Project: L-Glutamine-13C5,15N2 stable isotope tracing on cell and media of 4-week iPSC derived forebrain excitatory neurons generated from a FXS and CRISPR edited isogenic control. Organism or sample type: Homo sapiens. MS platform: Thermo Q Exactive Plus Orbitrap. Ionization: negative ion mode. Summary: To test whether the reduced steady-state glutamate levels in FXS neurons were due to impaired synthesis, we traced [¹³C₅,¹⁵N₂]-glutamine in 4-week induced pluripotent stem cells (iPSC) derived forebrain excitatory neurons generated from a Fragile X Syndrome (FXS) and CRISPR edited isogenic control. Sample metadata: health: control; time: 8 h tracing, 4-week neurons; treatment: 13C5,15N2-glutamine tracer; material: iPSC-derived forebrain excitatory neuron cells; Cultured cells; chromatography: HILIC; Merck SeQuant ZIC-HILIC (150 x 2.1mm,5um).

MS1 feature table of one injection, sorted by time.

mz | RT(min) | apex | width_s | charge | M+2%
221.067 | 7.79 | 1.8e5 | 6 | - | -
367.137 | 7.79 | 1.7e5 | 6 | - | -
120.037 | 7.79 | 1.6e5 | 8 | - | -
137.071 | 7.79 | 1.6e5 | 10 | - | -
135.011 | 7.79 | 1.6e5 | 8 | - | -
153.016 | 7.79 | 1.4e5 | 20 | - | -
119.043 | 7.79 | 1.3e5 | 6 | - | -
244.120 | 7.79 | 1.3e5 | 4 | - | -
239.023 | 7.79 | 1.2e5 | 12 | - | -
250.085 | 7.79 | 1.0e5 | 4 | - | -
595.238 | 7.79 | 9.9e4 | 7 | - | -
263.105 | 7.79 | 9.6e4 | 11 | - | -
226.092 | 7.79 | 9.4e4 | 3 | - | -
400.165 | 7.80 | 1.3e5 | 17 | - | -
401.076 | 7.82 | 3.2e5 | 14 | - | -
265.148 | 7.82 | 3.1e5 | 37 | - | -
278.088 | 7.82 | 3.0e5 | 19 | - | -
463.094 | 7.82 | 2.7e5 | 18 | - | -
242.052 | 7.82 | 2.7e5 | 15 | - | -
118.979 | 7.82 | 1.7e5 | 14 | - | -
215.043 | 7.82 | 1.6e5 | 7 | - | -
224.057 | 7.82 | 1.0e5 | 4 | - | -
516.172 | 7.82 | 1.1e5 | 17 | - | -
524.158 | 7.82 | 8.8e4 | 11 | - | -
237.124 | 7.84 | 5.5e5 | 21 | - | -
385.116 | 7.84 | 3.7e5 | 20 | - | -
254.105 | 7.84 | 3.6e5 | 10 | - | -
266.105 | 7.84 | 3.1e5 | 11 | - | -
144.066 | 7.84 | 2.0e5 | 35 | - | -
223.090 | 7.84 | 2.0e5 | 8 | - | -
361.008 | 7.84 | 1.9e5 | 9 | - | -
312.173 | 7.84 | 1.6e5 | 34 | - | -
349.162 | 7.84 | 1.6e5 | 16 | - | -
281.116 | 7.84 | 1.1e5 | 10 | - | -
490.978 | 7.84 | 9.9e4 | 6 | - | -
236.094 | 7.85 | 2.1e5 | 10 | - | -
223.097 | 7.85 | 1.8e5 | 8 | - | -
417.188 | 7.85 | 1.4e5 | 16 | - | -
445.083 | 7.87 | 5.5e5 | 11 | 1 | -
151.075 | 7.87 | 2.8e5 | 11 | - | -
151.068 | 7.87 | 2.6e5 | 10 | - | -
130.061 | 7.87 | 2.2e5 | 8 | - | -
102.055 | 7.87 | 1.9e5 | 34 | - | -
417.155 | 7.87 | 1.9e5 | 21 | - | -
205.052 | 7.87 | 1.9e5 | 8 | - | -
148.990 | 7.87 | 1.8e5 | 18 | - | -
444.087 | 7.87 | 1.3e5 | 11 | - | -
180.066 | 7.87 | 1.2e5 | 6 | - | -
91.777 | 7.87 | 1.1e5 | 11 | - | -
280.050 | 7.87 | 1.1e5 | 7 | - | -
264.109 | 7.87 | 9.5e4 | 6 | - | -
221.012 | 7.87 | 9.5e4 | 11 | - | -
555.156 | 7.87 | 3.6e5 | 12 | 1 | -
554.158 | 7.87 | 2.1e5 | 16 | - | -
134.061 | 7.89 | 7.3e5 | 16 | - | -
160.081 | 7.89 | 4.6e5 | 7 | - | -
93.045 | 7.89 | 3.9e5 | 14 | - | -
473.240 | 7.89 | 1.0e5 | 11 | - | -
546.152 | 7.89 | 8.8e4 | 4 | - | -
334.126 | 7.91 | 4.7e5 | 7 | - | -
85.041 | 7.91 | 4.0e5 | 6 | - | -
297.153 | 7.91 | 3.8e5 | 32 | 1 | -
141.018 | 7.91 | 3.7e5 | 21 | - | -
313.948 | 7.91 | 3.6e5 | 3 | - | -
110.071 | 7.91 | 2.9e5 | 7 | - | -
162.022 | 7.91 | 2.9e5 | 11 | - | -
310.114 | 7.91 | 2.3e5 | 17 | - | -
328.046 | 7.91 | 2.1e5 | 8 | - | -
222.078 | 7.91 | 2.0e5 | 11 | - | -
339.032 | 7.91 | 1.5e5 | 13 | - | -
384.120 | 7.91 | 1.4e5 | 8 | - | -
267.072 | 7.91 | 1.1e5 | 7 | - | -
239.087 | 7.91 | 1.1e5 | 17 | - | -
504.164 | 7.91 | 1.1e5 | 6 | - | -
495.165 | 7.91 | 9.4e4 | 10 | - | -
339.200 | 7.92 | 3.6e5 | 31 | - | -
462.129 | 7.92 | 3.0e5 | 14 | 1 | -
470.115 | 7.92 | 2.6e5 | 8 | - | -
572.167 | 7.92 | 2.5e5 | 13 | - | -
536.146 | 7.92 | 1.1e5 | 14 | - | -
673.223 | 7.92 | 1.0e5 | 8 | - | -
595.238 | 7.92 | 9.2e4 | 13 | - | -
322.112 | 7.92 | 9.0e4 | 7 | - | -
336.108 | 7.94 | 6.3e5 | 15 | - | -
111.008 | 7.94 | 5.2e5 | 32 | - | -
150.056 | 7.94 | 3.7e5 | 11 | - | -
205.035 | 7.94 | 3.3e5 | 31 | - | -
253.084 | 7.94 | 3.0e5 | 14 | - | -
171.138 | 7.94 | 2.8e5 | 148 | - | -
268.096 | 7.94 | 2.3e5 | 7 | - | -
258.100 | 7.94 | 2.2e5 | 7 | - | -
256.095 | 7.94 | 2.0e5 | 6 | - | -
231.099 | 7.94 | 1.6e5 | 10 | - | -
252.089 | 7.94 | 1.5e5 | 7 | - | -
164.065 | 7.94 | 1.4e5 | 6 | - | -
262.094 | 7.94 | 1.1e5 | 6 | - | -
285.111 | 7.94 | 1.4e5 | 8 | - | -
73.028 | 7.96 | 7.2e5 | 34 | - | -
97.028 | 7.96 | 7.2e5 | 35 | - | -
225.061 | 7.96 | 6.0e5 | 30 | - | -
